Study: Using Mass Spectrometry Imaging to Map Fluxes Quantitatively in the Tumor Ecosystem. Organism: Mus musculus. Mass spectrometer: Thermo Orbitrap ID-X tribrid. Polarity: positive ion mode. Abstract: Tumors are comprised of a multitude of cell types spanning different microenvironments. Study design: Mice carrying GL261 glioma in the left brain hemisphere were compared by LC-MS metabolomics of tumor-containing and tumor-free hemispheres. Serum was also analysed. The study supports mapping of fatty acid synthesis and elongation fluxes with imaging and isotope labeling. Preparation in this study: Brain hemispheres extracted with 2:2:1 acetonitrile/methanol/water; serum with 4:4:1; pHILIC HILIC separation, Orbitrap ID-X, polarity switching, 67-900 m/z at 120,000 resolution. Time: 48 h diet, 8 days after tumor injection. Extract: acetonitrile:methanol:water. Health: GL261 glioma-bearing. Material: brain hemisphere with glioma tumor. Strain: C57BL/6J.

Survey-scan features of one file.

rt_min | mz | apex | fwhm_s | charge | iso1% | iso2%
11.42 | 177.975 | 1.1e4 | 29 | - | - | -
11.42 | 190.107 | 9.4e3 | 26 | - | - | -
11.42 | 158.154 | 9.0e3 | 22 | - | - | -
11.42 | 113.107 | 7.8e3 | 55 | - | - | -
11.42 | 131.118 | 7.5e3 | 14 | - | - | -
11.42 | 103.075 | 6.6e3 | 37 | - | - | -
11.42 | 158.092 | 5.6e3 | 8 | - | - | -
11.42 | 99.055 | 4.9e3 | 12 | - | - | -
11.42 | 123.080 | 4.8e3 | 12 | - | - | -
11.42 | 141.051 | 4.1e3 | 49 | - | - | -
11.42 | 125.107 | 3.5e3 | 20 | - | - | -
11.42 | 114.055 | 2.9e3 | 22 | - | - | -
11.42 | 232.929 | 2.3e3 | 94 | - | - | -
11.42 | 160.097 | 2.3e3 | 39 | - | - | -
11.42 | 108.081 | 2.1e3 | 20 | - | - | -
11.42 | 594.800 | 2.0e3 | 65 | - | - | -
11.42 | 592.825 | 1.9e3 | 12 | - | - | -
11.42 | 729.811 | 1.9e3 | 16 | - | - | -
11.42 | 259.117 | 1.7e3 | 14 | - | - | -
11.42 | 75.055 | 1.7e3 | 18 | - | - | -
11.42 | 408.892 | 1.6e3 | 16 | - | - | -
11.42 | 478.847 | 1.4e3 | 24 | - | - | -
11.45 | 175.116 | 3.3e4 | 8 | - | - | -
11.45 | 173.478 | 1.2e4 | 33 | - | - | -
11.45 | 236.934 | 7.7e3 | 49 | - | - | -
11.45 | 195.123 | 4.8e3 | 65 | - | - | -
11.45 | 130.097 | 4.3e3 | 14 | - | - | -
11.45 | 93.045 | 4.1e3 | 16 | - | - | -
11.45 | 222.029 | 4.1e3 | 102 | - | - | -
11.45 | 86.096 | 3.8e3 | 8 | - | - | -
11.45 | 194.117 | 2.9e3 | 45 | - | - | -
11.45 | 395.890 | 2.4e3 | 14 | - | - | -
11.45 | 150.077 | 2.3e3 | 24 | - | - | -
11.45 | 176.116 | 2.2e3 | 12 | - | - | -
11.45 | 174.128 | 1.6e3 | 33 | - | - | -
11.45 | 189.087 | 1.5e3 | 18 | - | - | -
11.48 | 212.092 | 4.1e4 | 20 | - | - | -
11.48 | 276.926 | 2.1e3 | 24 | - | - | -
11.48 | 374.895 | 2.0e3 | 24 | - | - | -
11.48 | 120.056 | 1.9e3 | 12 | - | - | -
11.52 | 158.092 | 4.7e3 | 8 | - | - | -
11.52 | 295.937 | 1.7e3 | 18 | - | - | -
11.55 | 152.071 | 8.0e3 | 45 | - | - | -
11.55 | 145.985 | 6.0e3 | 14 | - | - | -
11.55 | 95.060 | 5.2e3 | 18 | - | - | -
11.55 | 189.135 | 4.8e3 | 12 | - | - | -
11.55 | 191.091 | 4.8e3 | 14 | - | - | -
11.55 | 118.065 | 3.0e3 | 16 | - | - | -
11.55 | 418.870 | 2.5e3 | 49 | - | - | -
11.55 | 131.081 | 2.1e3 | 45 | - | - | -
11.58 | 258.920 | 1.5e4 | 216 | - | - | -
11.58 | 114.091 | 8.3e3 | 31 | - | - | -
11.58 | 131.118 | 6.6e3 | 10 | - | - | -
11.58 | 162.009 | 6.4e3 | 43 | - | - | -
11.58 | 72.081 | 6.1e3 | 16 | - | - | -
11.58 | 89.060 | 6.0e3 | 12 | - | - | -
11.58 | 111.092 | 5.7e3 | 32 | - | - | -
11.58 | 88.076 | 5.6e3 | 26 | - | - | -
11.58 | 170.117 | 4.2e3 | 10 | - | - | -
11.58 | 100.112 | 3.8e3 | 28 | - | - | -
11.58 | 199.987 | 3.5e3 | 16 | - | - | -
11.58 | 120.081 | 2.2e3 | 24 | - | - | -
11.58 | 149.060 | 2.1e3 | 69 | - | - | -
11.62 | 79.042 | 4.8e4 | 18 | 1 | 6 | -
11.62 | 123.080 | 5.2e3 | 14 | - | - | -
11.62 | 116.143 | 4.6e3 | 10 | - | - | -
11.62 | 91.054 | 4.4e3 | 26 | - | - | -
11.62 | 139.018 | 4.3e3 | 20 | - | - | -
11.62 | 86.096 | 3.6e3 | 18 | - | - | -
11.62 | 105.070 | 3.1e3 | 24 | - | - | -
11.62 | 164.007 | 3.0e3 | 26 | - | - | -
11.62 | 198.124 | 2.3e3 | 37 | - | - | -
11.62 | 124.087 | 2.3e3 | 53 | - | - | -
11.65 | 146.980 | 5.7e4 | 20 | - | - | -
11.65 | 86.060 | 6.5e3 | 39 | - | - | -
11.65 | 132.077 | 4.3e3 | 16 | - | - | -
11.65 | 656.776 | 3.8e3 | 59 | - | - | -
11.65 | 125.071 | 3.6e3 | 10 | - | - | -
11.65 | 97.076 | 3.4e3 | 32 | - | - | -
11.65 | 134.012 | 3.1e3 | 22 | - | - | -
11.65 | 588.827 | 2.7e3 | 20 | - | - | -
11.65 | 417.873 | 2.6e3 | 24 | - | - | -
11.65 | 99.066 | 1.7e3 | 24 | - | - | -
11.65 | 156.102 | 1.7e3 | 10 | - | - | -
11.65 | 202.078 | 1.6e3 | 22 | - | - | -
11.65 | 596.852 | 1.5e3 | 20 | - | - | -
11.68 | 212.092 | 4.5e4 | 10 | - | - | -
11.68 | 146.978 | 1.2e4 | 12 | - | - | -
11.68 | 236.934 | 6.8e3 | 14 | - | - | -
11.68 | 188.070 | 5.9e3 | 16 | - | - | -
11.68 | 116.002 | 4.2e3 | 43 | - | - | -
11.68 | 166.086 | 3.3e3 | 65 | - | - | -
11.68 | 551.885 | 2.3e3 | 33 | - | - | -
11.68 | 204.089 | 2.3e3 | 69 | - | - | -
11.68 | 254.944 | 1.5e3 | 47 | - | - | -
11.72 | 139.123 | 1.0e4 | 12 | - | - | -
11.72 | 121.086 | 7.7e3 | 8 | - | - | -
11.72 | 158.154 | 7.5e3 | 16 | - | - | -
11.72 | 93.040 | 6.7e3 | 79 | - | - | -
11.72 | 131.118 | 6.6e3 | 18 | - | - | -
